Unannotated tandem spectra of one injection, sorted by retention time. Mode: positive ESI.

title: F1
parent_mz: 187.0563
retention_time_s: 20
mass: [84.0772, 85.0639, 96.9242, 113.0208, 116.0689, 118.0827, 124.9233, 126.0510, 126.0903, 128.0397, 128.0716, 142.0878, 144.1150, 144.1392, 169.0124, 169.0536, 187.0570]
relInt: [0.11, 0.09, 0.15, 0.05, 0.06, 0.07, 0.09, 0.08, 0.13, 0.07, 0.19, 0.17, 0.07, 0.07, 0.14, 0.07, 1.00]

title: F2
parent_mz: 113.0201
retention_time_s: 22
mass: [83.0565, 95.0582, 113.0191]
relInt: [0.14, 0.54, 1.00]

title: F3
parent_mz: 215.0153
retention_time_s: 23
mass: [83.0201, 101.0008, 125.0243, 128.0673, 131.8500, 141.9878, 142.0480, 142.0823, 146.9955, 149.9424, 154.0546, 165.0029, 169.0928, 170.1141, 172.9558, 174.9903, 179.1082, 183.0184, 187.0242, 192.9984, 209.0326, 211.0105, 215.0150]
relInt: [0.08, 0.06, 0.08, 0.08, 0.12, 0.08, 0.12, 0.06, 0.06, 0.16, 0.09, 0.05, 0.06, 0.08, 0.07, 0.09, 0.04, 0.04, 0.06, 0.22, 0.13, 0.11, 1.00]

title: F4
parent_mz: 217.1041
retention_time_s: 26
mass: [84.9572, 128.0697, 129.0742, 162.0070, 164.9922, 170.1187, 186.0840, 189.1122, 192.9660, 193.0027, 194.0078, 217.1054]
relInt: [0.05, 0.07, 0.05, 0.06, 0.05, 0.04, 0.04, 0.04, 0.04, 0.20, 0.05, 1.00]

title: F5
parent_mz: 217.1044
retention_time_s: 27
mass: [125.9834, 128.0643, 128.9848, 131.0679, 132.1031, 132.9475, 143.9954, 161.9842, 165.0030, 174.9930, 176.9841, 183.0154, 192.9928, 195.0163, 215.0329, 217.1057]
relInt: [0.03, 0.07, 0.11, 0.05, 0.06, 0.03, 0.03, 0.03, 0.07, 0.03, 0.03, 0.04, 0.04, 0.12, 0.04, 1.00]

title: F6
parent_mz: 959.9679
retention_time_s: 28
mass: [150.0622, 418.2049, 503.8601, 563.7971, 563.9658, 590.9678, 591.6035, 633.7087, 677.9385, 704.7651, 738.6306, 774.7130, 799.5200, 812.6386, 825.9713, 830.8569, 842.5521, 853.0977, 859.3892, 868.6792, 883.1047, 888.8513, 900.5129, 922.0082, 922.0721, 926.5542, 939.7426, 955.8770, 957.9872, 959.9630]
relInt: [0.09, 0.06, 0.09, 0.05, 0.06, 0.07, 0.06, 0.04, 0.05, 0.09, 0.07, 0.06, 0.06, 0.04, 0.05, 0.05, 0.06, 0.09, 0.07, 0.04, 0.06, 0.05, 0.05, 0.11, 0.07, 0.08, 0.08, 0.07, 0.20, 1.00]

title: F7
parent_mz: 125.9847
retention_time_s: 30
mass: [84.9585, 102.9700, 120.9738]
relInt: [1.00, 0.35, 0.09]

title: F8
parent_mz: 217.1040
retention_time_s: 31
mass: [116.0029, 125.0967, 125.9857, 128.0680, 129.0612, 131.0016, 131.9896, 139.0475, 148.9929, 170.1203, 171.9634, 172.9453, 178.9249, 178.9892, 180.0137, 183.0058, 193.0060, 195.9533, 198.9930, 199.0589, 200.1460, 207.0513, 211.0101, 217.1033]
relInt: [0.08, 0.07, 0.07, 0.11, 0.08, 0.06, 0.07, 0.08, 0.05, 0.08, 0.07, 0.13, 0.08, 0.10, 0.09, 0.06, 0.19, 0.07, 0.04, 0.05, 0.06, 0.09, 0.05, 1.00]

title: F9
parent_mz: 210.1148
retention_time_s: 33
mass: [76.9776, 86.0963, 131.9308, 132.0664, 132.1011, 133.1060, 133.9753, 149.0604, 161.9787, 162.0468, 187.0123, 191.0224, 203.9365, 210.1135]
relInt: [0.04, 0.30, 0.03, 0.03, 1.00, 0.10, 0.04, 0.04, 0.04, 0.06, 0.05, 0.04, 0.04, 0.03]

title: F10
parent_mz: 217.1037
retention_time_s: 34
mass: [88.9514, 128.0742, 128.9828, 132.9915, 159.9510, 162.0080, 170.1108, 174.0770, 174.9864, 176.0052, 193.0448, 194.0437, 195.0153, 195.9581, 199.1344, 201.0873, 211.0156, 217.1027]
relInt: [0.10, 0.28, 0.05, 0.16, 0.11, 0.06, 0.06, 0.14, 0.05, 0.08, 0.08, 0.16, 0.09, 0.05, 0.10, 0.11, 0.06, 1.00]

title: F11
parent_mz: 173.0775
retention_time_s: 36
mass: [84.9522, 84.9601, 119.0147, 122.0090, 132.0033, 132.0943, 140.0082, 143.9939, 144.9299, 147.0041, 150.0154, 155.9683, 157.0119, 162.0042, 167.9561, 173.0758]
relInt: [0.09, 0.12, 0.09, 0.11, 0.10, 0.09, 0.12, 0.40, 0.13, 0.11, 0.42, 0.09, 0.12, 0.10, 0.19, 1.00]

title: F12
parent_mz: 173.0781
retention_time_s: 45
mass: [84.9437, 86.0954, 109.9585, 121.0080, 126.9862, 139.0173, 143.9969, 149.9348, 150.9694, 154.9673, 155.1128, 155.9409, 162.0069, 167.9490, 173.0779]
relInt: [0.06, 0.08, 0.09, 0.07, 0.07, 0.07, 0.21, 0.07, 0.07, 0.05, 0.08, 0.06, 0.15, 0.05, 1.00]

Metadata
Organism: Mus musculus
Acquired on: maXis
Study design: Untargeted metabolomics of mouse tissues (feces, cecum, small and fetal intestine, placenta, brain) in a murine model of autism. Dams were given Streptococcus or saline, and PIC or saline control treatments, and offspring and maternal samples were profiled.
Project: CalTech murine model autism study
